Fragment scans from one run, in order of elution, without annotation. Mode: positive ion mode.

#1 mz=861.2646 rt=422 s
m/z	I
861.2646	1000
841.9168	524
841.5844	386
842.2491	336
842.5826	235
859.5799	159
842.9256	121
859.0884	98
857.2567	81
857.5958	67
843.2507	56
815.3030	54
840.8273	52
797.0517	49
823.5561	49
822.5693	49
796.5556	48
797.7872	45
841.2426	45
824.3042	44
858.2949	41
823.8068	40
859.3425	39
857.9465	38
845.3184	38
768.0327	38
815.0425	37
826.5598	37
815.8135	37
848.5749	35
525.3465	35
184.8683	32
823.0643	32
845.5790	32
767.5315	31
798.2958	31

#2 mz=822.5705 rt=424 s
m/z	I
822.5695	1000
782.0297	95
685.4390	93
782.5389	81
782.2876	76
767.7731	69
778.7848	69
782.7919	67
779.2859	50
776.2757	49
768.0276	47
778.5316	44
776.5140	42
787.2865	41
776.7779	40
158.1245	38
819.7950	38
820.5509	38
753.5095	38
804.5594	37
819.3083	35
779.0316	34
767.5309	34
753.7743	33
783.0317	33
783.2827	32
228.9674	32
804.3067	31
787.5246	30
768.2833	29
779.7702	28
768.5338	28
804.7980	28
117.0580	28
819.5529	28

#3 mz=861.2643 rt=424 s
m/z	I
861.2614	1000
841.9160	660
841.5818	498
842.2526	366
842.5865	218
857.2620	107
823.3128	93
859.5795	84
842.9177	82
823.8044	73
753.2683	62
823.5641	62
859.3384	61
857.6021	59
815.3096	56
822.5687	54
768.0244	50
856.9188	47
824.0540	46
857.9294	45
858.0614	43
858.5950	41
767.7799	40
823.0595	36
846.0662	36
583.3893	35
467.3008	35
841.2513	35
820.5494	35
813.5520	34
815.5674	33
858.8378	33
753.5040	32
837.5735	32
826.5801	32
843.5818	32

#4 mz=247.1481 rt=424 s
m/z	I
124.0545	1000
148.0571	328
184.8625	116
165.0852	114
125.0540	63
104.9556	60
80.9072	56
107.0252	45
230.1159	42

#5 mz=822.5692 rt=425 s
m/z	I
822.5704	1000
782.5403	162
782.2859	137
782.0350	111
767.7787	88
818.8117	78
782.7856	73
778.7808	68
779.0370	61
804.3027	58
158.1243	54
787.7734	48
819.5707	48
779.5272	47
808.5546	46
753.0188	45
438.2792	44
768.0262	43
780.0317	40
787.5352	39
804.8134	39
778.5351	39
786.7746	38
819.3112	37
753.7703	36
753.2661	36
768.2810	34
779.2881	34
805.0522	34
811.0624	33
787.2778	33
801.0345	33
801.2910	33
804.0512	32
808.0531	32
776.5250	30

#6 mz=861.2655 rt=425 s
m/z	I
861.2655	1000
841.9178	625
842.2536	436
841.5829	427
842.5802	177
842.9238	129
857.5936	107
857.2680	80
815.5643	77
859.5911	69
859.0775	56
823.5497	54
857.7997	48
859.3396	47
753.5156	46
823.2983	46
812.3063	45
782.5432	44
837.8135	43
815.8056	43
845.3196	42
767.7667	41
796.8053	41
228.9631	39
826.3209	39
823.0665	39
797.5551	38
843.2504	38
849.0784	37
858.8339	36
797.3041	36
832.2390	35
268.9802	35
837.5731	33
858.0591	33
823.8012	33

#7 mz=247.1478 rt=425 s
m/z	I
124.0539	1000
148.0583	232
184.8636	126
165.0851	84
125.0567	64
120.0481	53
107.0256	49
83.0202	45
154.0440	30

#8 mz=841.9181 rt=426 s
m/z	I
841.9179	1000
822.5696	61
822.2365	46
796.8024	41
797.0469	38
797.5523	37
798.0458	32
822.9088	28
797.7850	26
797.2997	26
838.0625	25
823.2436	23
823.8071	22
823.5610	22
782.2891	19
467.3010	19
438.2777	18
838.3099	18
823.3140	16
798.2913	16
496.3265	15
184.8628	15
826.5792	14
798.5463	14
409.2544	14
767.7727	14
782.5322	14
838.8205	13
838.5654	13
827.0649	13
826.3207	13
778.5331	13
804.3083	12
793.5453	12
825.5687	12
779.0364	12

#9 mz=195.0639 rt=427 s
m/z	I
138.0355	1000
195.0636	356
110.0365	278
123.0096	158
83.0198	98
139.0387	56
109.0030	27
98.0235	25
81.0051	25

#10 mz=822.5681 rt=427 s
m/z	I
822.5681	1000
782.5431	240
782.2955	215
782.0470	149
767.7811	114
783.0433	110
778.7861	94
778.5283	88
685.4407	81
819.0615	76
779.0453	71
782.7891	63
787.0394	62
779.2836	57
753.5191	55
753.0170	55
768.2877	55
808.7988	54
554.3679	53
819.3272	53
818.8190	53
820.7430	51
788.0333	51
786.5380	49
780.0285	49
613.4128	47
779.7654	47
777.8754	46
768.0254	45
804.3144	44
767.5184	43
348.8893	42
773.2715	42
380.2285	42
776.5248	42
754.2567	42

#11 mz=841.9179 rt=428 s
m/z	I
841.9183	1000
822.5730	38
797.0513	33
796.8004	31
822.9081	28
838.3203	27
798.0407	24
822.2386	23
797.5480	21
823.2403	20
798.2890	18
826.0709	16
438.2789	16
826.3206	16
797.3087	16
797.7918	15
823.5664	15
823.0550	14
823.8276	13
782.2885	12
796.5474	12
467.8083	12
525.3384	12
825.8290	12
838.7584	11
840.3484	11
447.2859	11
583.3939	11
767.7802	11
811.3085	10
823.3103	10
826.5682	10
824.0595	10

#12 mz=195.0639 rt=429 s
m/z	I
138.0351	1000
110.0371	314
195.0648	311
123.0107	111
139.0356	35
154.0452	34
109.0032	33
69.0019	31

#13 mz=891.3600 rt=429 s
m/z	I
891.3609	1000
841.9165	138
842.2518	117
841.5865	112
415.1357	66
842.5894	62
861.2610	58
860.9286	42
842.9236	37
861.5952	33
861.9307	25
848.8259	17
849.0707	17
499.2001	17
843.2570	17
416.1388	16
862.2720	15
888.8563	15
859.8306	15
848.9297	14
871.0754	14
888.1080	13
848.5701	13
888.3625	13
870.8246	13
871.5996	13
823.5574	13
849.2330	13
849.5833	12
860.3234	12
874.5909	11
845.8129	11
767.7762	11
860.5924	10
832.2429	10
859.5786	10

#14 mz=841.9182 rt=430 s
m/z	I
841.9172	1000
797.7935	33
822.5715	33
796.7990	28
798.0416	27
822.2402	27
823.7995	25
797.0508	24
823.2337	21
797.2982	20
838.3215	20
796.5443	19
822.8999	18
797.5435	18
826.0729	17
823.3038	16
838.0781	16
823.5649	15
826.5692	15
525.8417	15
798.3001	14
826.3243	13
825.8254	13
798.5400	13
838.5624	12
496.3213	12
409.2595	11
753.2652	11
467.3032	11
782.5420	11
438.2867	10
793.3038	10
380.2342	10
768.2861	10
782.2968	10
782.7967	9

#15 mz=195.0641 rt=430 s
m/z	I
138.0354	1000
195.0648	309
110.0364	283
123.0097	145
70.0212	32
69.0013	30
82.0146	28
139.0381	25
109.0037	24

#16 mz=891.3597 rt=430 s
m/z	I
891.3606	1000
841.9200	312
842.2523	227
841.5841	205
842.5863	120
861.2672	57
860.9279	55
842.9210	54
861.5969	40
849.3171	31
415.1365	25
843.2593	25
831.9003	22
860.0847	20
184.8629	20
845.3240	20
845.5734	20
848.8317	19
840.9190	18
767.7850	18
848.5616	18
874.0959	17
874.3419	17
849.2505	17
859.8288	17
499.1965	15
860.5875	15
844.3314	15
870.8391	14
587.5449	14
849.5789	14
767.5235	14
861.9208	14
295.1334	13
831.5584	13
768.2791	13

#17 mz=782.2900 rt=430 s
m/z	I
782.2923	1000
768.0316	525
779.0358	473
779.2889	423
778.7828	415
767.7768	372
767.5286	312
779.5350	306
768.2765	253
778.5339	227
779.7863	141
780.2853	131
780.0280	131
768.5291	120
765.2693	103
753.2766	92
765.0195	82
753.5187	80
753.0205	73
768.7802	71
780.5168	68
116.1098	60
778.8781	59
767.7101	57
743.2704	54
754.0324	51
186.9710	50
743.5026	50
766.0134	47
409.7635	46
750.3028	45
761.7780	45
228.9615	45
779.4190	44
735.7396	43

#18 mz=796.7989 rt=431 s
m/z	I
796.7980	1000
753.2697	937
793.5468	750
782.2886	601
753.0168	553
753.5174	538
793.2955	515
753.7730	389
793.0459	378
778.7865	369
793.7978	356
794.0482	265
782.7952	260
754.2646	226
754.0207	212
767.5323	206
782.0344	186
782.5390	186
767.7778	185
778.5388	176
779.0361	175
779.5295	171
794.2861	165
754.5151	153
768.0424	130
776.2725	123
794.5400	111
783.0447	95
779.7867	94
781.5399	89
779.2849	88
184.8629	85
773.0279	84
783.3159	81
761.2863	77
758.7712	75

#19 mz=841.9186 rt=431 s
m/z	I
841.9177	1000
796.8015	45
797.7897	36
822.5693	31
797.5475	29
798.0352	24
797.0496	22
823.5567	20
797.3019	19
838.0747	19
796.5450	18
496.3242	18
798.2866	17
409.2614	17
782.2894	16
768.0344	16
467.3049	15
823.2321	15
822.2289	14
838.3184	14
826.3170	14
804.3032	13
826.5782	13
822.9086	13
583.3889	12
838.5700	12
612.9178	12
826.0685	11
840.0850	11
839.5490	11
186.0986	11
825.8227	11
823.3066	10
782.5450	10
554.3709	10

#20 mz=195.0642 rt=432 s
m/z	I
138.0352	1000
195.0636	306
110.0359	186
123.0098	142
109.0044	88
83.0202	76
69.0020	28
154.0425	26

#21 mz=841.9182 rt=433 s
m/z	I
841.9171	1000
797.7932	38
797.0512	36
822.5696	32
797.5499	31
796.8012	28
797.3054	22
798.2952	22
822.2343	22
838.3184	21
798.0402	20
838.0716	19
438.2792	19
823.5547	18
796.5440	16
525.3484	15
793.5374	15
753.5179	15
826.3143	14
823.3111	14
823.8125	14
826.0631	14
782.5490	13
801.7929	13
767.7732	13
782.2857	13
793.2998	13
380.2342	12
811.5532	12
554.3699	12
804.3037	12
409.2606	11
823.0697	11
811.3108	10
801.2986	10

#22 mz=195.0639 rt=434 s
m/z	I
138.0356	1000
195.0647	260
110.0360	195
123.0097	94
83.0211	66
98.0214	40
69.0016	26

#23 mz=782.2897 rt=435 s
m/z	I
782.2889	1000
779.0344	496
768.0291	472
767.7791	445
778.7833	394
779.2832	338
767.5237	274
779.5312	206
778.5339	200
779.7867	172
768.2806	164
768.5278	157
780.0258	136
753.2688	85
753.5234	84
780.2776	72
765.5201	63
765.2582	61
768.7778	59
184.8649	56
765.7604	56
780.5195	51
186.9697	48
743.2585	47
764.2853	43
758.0129	42
768.1122	42
742.9978	42
780.1187	39
761.2784	37
228.9621	37
554.3661	35
750.5169	35
467.3016	33

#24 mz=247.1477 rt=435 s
m/z	I
124.0540	1000
148.0569	225
184.8662	152
107.0245	88
165.0854	76
83.0205	40
80.9089	37
125.0525	37
166.9786	34
189.0867	32

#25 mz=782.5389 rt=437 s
m/z	I
782.5396	1000
767.7768	692
779.0347	481
768.0310	470
778.7823	369
779.2883	340
779.5359	327
767.5276	319
768.2795	316
779.7769	277
780.2815	150
768.5200	129
768.7838	108
780.0312	96
778.5309	87
753.5157	85
765.5085	76
753.2668	66
743.2496	63
554.8660	58
780.5081	57
753.7712	57
753.0237	54
778.8864	53
612.4098	52
268.9814	49
754.0113	48
765.2629	47
743.5098	47
751.5020	45
765.0177	43
767.7054	43
525.3488	42

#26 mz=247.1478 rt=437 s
m/z	I
124.0534	1000
148.0571	254
184.8609	115
165.0853	86
125.0583	74
107.0244	61
65.9910	44
83.0191	37
120.0486	31

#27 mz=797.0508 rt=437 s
m/z	I
797.0536	1000
753.2672	777
793.5488	601
753.5174	535
753.7720	526
782.2896	506
753.0214	458
782.5412	434
793.8001	371
793.2985	370
754.0194	362
779.0339	338
767.7819	299
778.7896	294
782.0437	260
794.0456	254
754.2629	226
794.2894	201
779.2841	191
767.5291	157
754.5078	137
783.0392	135
795.5125	135
794.5246	121
768.0364	110
184.8643	109
776.2596	108
228.9664	106
778.5321	105
768.2706	97
794.7904	94
782.7899	93
758.0099	86
779.5258	85
779.7801	84
759.2682	82

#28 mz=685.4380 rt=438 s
m/z	I
685.4376	1000
519.2571	53
520.2640	16
186.9704	10
184.8637	10
284.8000	8
228.9616	6
683.4352	6
346.7768	5

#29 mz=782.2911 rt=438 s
m/z	I
782.2903	1000
779.0375	617
779.2916	496
767.7806	488
768.0311	470
778.7873	421
767.5278	392
768.2837	324
779.5340	303
778.5376	258
780.0294	152
768.5277	129
779.7772	116
753.2642	113
753.0131	105
779.9221	94
753.5209	88
764.5137	72
780.2808	70
742.9921	68
743.5123	68
266.8738	55
743.2559	53
768.7830	53
750.9094	52
765.0129	51
765.5183	50
780.5270	50
778.6951	49
366.8161	49
765.2582	48
735.4897	47
493.6602	45
780.7284	42
409.2518	42
493.3184	42

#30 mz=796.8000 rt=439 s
m/z	I
796.8021	1000
753.2696	663
753.7734	529
753.5240	464
753.0178	389
793.5500	333
793.7988	302
782.2869	231
793.3011	220
793.0463	219
754.0226	204
778.7853	203
782.5382	197
783.0466	170
754.2637	166
779.0398	163
782.7957	149
782.0455	140
754.5118	118
778.5363	118
794.3137	102
768.0221	88
767.7766	88
794.5364	78
765.7714	76
776.5189	72
761.5188	64
776.2707	63
794.0528	62
779.5466	62
758.0151	60
754.7611	56
184.8649	55
781.5482	54
793.6955	54
768.1222	53

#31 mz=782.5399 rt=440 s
m/z	I
782.5389	1000
767.7789	540
768.0354	506
779.2903	505
779.0384	505
767.5322	458
778.7880	448
768.2820	389
779.5364	263
779.7843	256
780.0227	186
768.5312	182
768.7805	112
753.5193	109
780.5242	103
743.4913	99
778.5399	91
753.2679	89
753.0182	79
765.0096	76
779.7202	74
268.9813	71
765.2636	66
780.7240	65
780.2840	65
743.2374	60
765.5223	57
512.6704	55
765.7563	55
753.7658	54
743.7551	54
764.2790	48
186.9694	44

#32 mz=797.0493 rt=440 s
m/z	I
797.0499	1000
753.2675	717
753.0143	570
753.7690	483
753.5173	461
793.5447	457
782.2905	426
793.7993	256
782.7930	241
793.3010	236
767.7779	230
778.7820	228
779.0388	217
794.3055	206
782.5378	197
754.0205	197
754.5153	193
754.2591	188
779.2925	178
779.5339	177
767.5308	165
782.0345	158
794.0432	158
768.2832	156
768.0310	149
783.0434	113
776.5147	99
778.5396	99
794.5239	96
783.2934	96
776.7727	85
779.7864	80
795.3281	76
532.0128	75
743.2570	70
765.2615	69

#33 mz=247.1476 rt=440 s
m/z	I
124.0543	1000
148.0585	246
165.0873	143
184.8635	113
107.0260	69
83.0215	62
80.9068	47
125.0579	46
98.0221	39

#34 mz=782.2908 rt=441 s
m/z	I
782.2885	1000
767.7792	498
768.0303	495
779.0349	471
778.7838	443
767.5299	411
779.2869	379
768.2809	326
779.5341	252
778.5394	241
779.7849	218
768.5267	181
780.5202	129
780.2752	127
780.0325	124
753.0173	106
753.5221	99
765.5088	94
779.9106	75
765.2586	70
751.0994	67
735.7455	60
743.2518	59
764.5378	52
525.3511	52
780.1208	52
753.2743	51
765.0183	51
743.5041	51
780.7725	50
778.8765	46
761.5169	45
767.8524	45
268.9773	44
467.2966	44
736.0134	44

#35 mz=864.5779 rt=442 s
m/z	I
861.2648	1000
861.6005	744
841.9165	620
860.9279	584
841.5836	448
842.2509	421
861.9322	354
842.5883	228
862.2673	156
842.9201	103
862.6047	77
860.5942	76
823.5566	69
843.2529	61
823.3088	58
823.8138	55
826.0714	35
862.8533	32
823.0566	30
822.5693	29
849.0806	28
848.5716	27
825.8210	25
861.0660	25
826.3224	25
767.7834	24
848.8152	23
822.3263	23
826.5642	23
782.5418	22
861.8114	22
843.5872	20

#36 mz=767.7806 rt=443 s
m/z	I
767.7794	1000
685.4397	201
753.2720	181
753.5197	136
753.7703	103
753.0164	88
765.2649	77
765.5176	73
754.0204	69
764.5274	66
765.7715	66
686.4385	64
765.0141	54
754.2654	44
764.2767	34
766.0226	27
467.3051	26
186.9716	25
764.7697	23
687.4488	23
519.2513	21
496.8265	20
525.3456	20
612.4160	20
750.9012	20
764.1898	19
764.8611	18
732.4947	18
743.5074	18
493.6558	18
750.7587	17
765.1392	17
699.4739	17
721.2380	17
699.9833	17

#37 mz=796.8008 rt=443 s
m/z	I
796.8026	1000
753.2719	809
753.5201	561
753.7704	530
793.2973	498
793.5427	483
753.0200	430
793.7976	347
782.2911	323
778.7870	295
782.0381	264
782.7931	246
782.5353	246
779.0378	234
754.0199	232
754.2659	227
794.0508	182
794.5383	177
779.2906	161
794.2920	158
768.0302	158
767.7800	143
779.5333	135
783.0461	129
778.5446	105
793.0512	104
793.1559	91
767.5310	85
184.8653	83
781.3403	81
776.2715	76
761.5140	74
783.2837	74
228.9645	73
794.7893	69
754.7717	65

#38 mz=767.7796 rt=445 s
m/z	I
767.7791	1000
685.4368	163
753.2698	154
765.2662	138
753.5188	136
765.5211	104
753.0186	102
686.4397	89
765.7640	74
765.0160	71
753.7700	71
764.5285	57
754.0151	44
764.7706	38
764.2772	35
766.0175	32
765.1172	29
764.8666	28
467.3026	25
102.0902	24
438.2798	23
493.3188	23
525.3501	22
532.0153	21
732.4956	21
754.2658	21
641.9340	21
496.3238	21
743.5071	21
268.9812	20
554.3689	20
766.2750	20
409.2603	19
186.9720	19
473.9698	18
764.1975	18

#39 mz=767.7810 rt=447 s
m/z	I
767.7795	1000
685.4377	185
753.2697	163
753.5178	134
765.2646	129
753.0114	127
765.5165	107
753.7709	102
765.7634	76
754.0206	59
686.4394	56
764.5269	56
765.0134	49
764.7758	44
766.0244	41
764.2781	30
467.3047	30
612.4126	28
520.2560	24
765.4553	23
496.8281	22
754.2678	21
728.4946	20
743.7593	20
737.4986	19
435.2769	19
612.9122	19
750.7114	19
102.0908	18
699.9778	17
396.9193	17
731.9901	16
641.9380	16
415.9244	16
754.5096	16

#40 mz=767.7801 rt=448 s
m/z	I
767.7792	1000
753.2706	169
685.4384	144
753.5193	136
753.0180	113
753.7661	81
765.2604	79
765.5248	77
764.5241	62
765.0192	62
686.4390	58
765.7663	39
754.0155	34
766.2687	31
754.2689	27
764.2751	26
519.2569	22
687.4472	20
721.2371	19
766.0207	19
435.2773	17
454.9579	17
525.8528	17
525.3467	17
641.4321	16
186.9718	15
670.9554	15
512.6755	15
467.2954	15
754.5171	14
554.8691	14
493.3238	14
754.7574	13

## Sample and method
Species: Paenibacillus
MS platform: impact HD
Medium: Nutrient Broth
Time: 96 h
Material: bacterial culture extract
Treatment: coffee extract
Data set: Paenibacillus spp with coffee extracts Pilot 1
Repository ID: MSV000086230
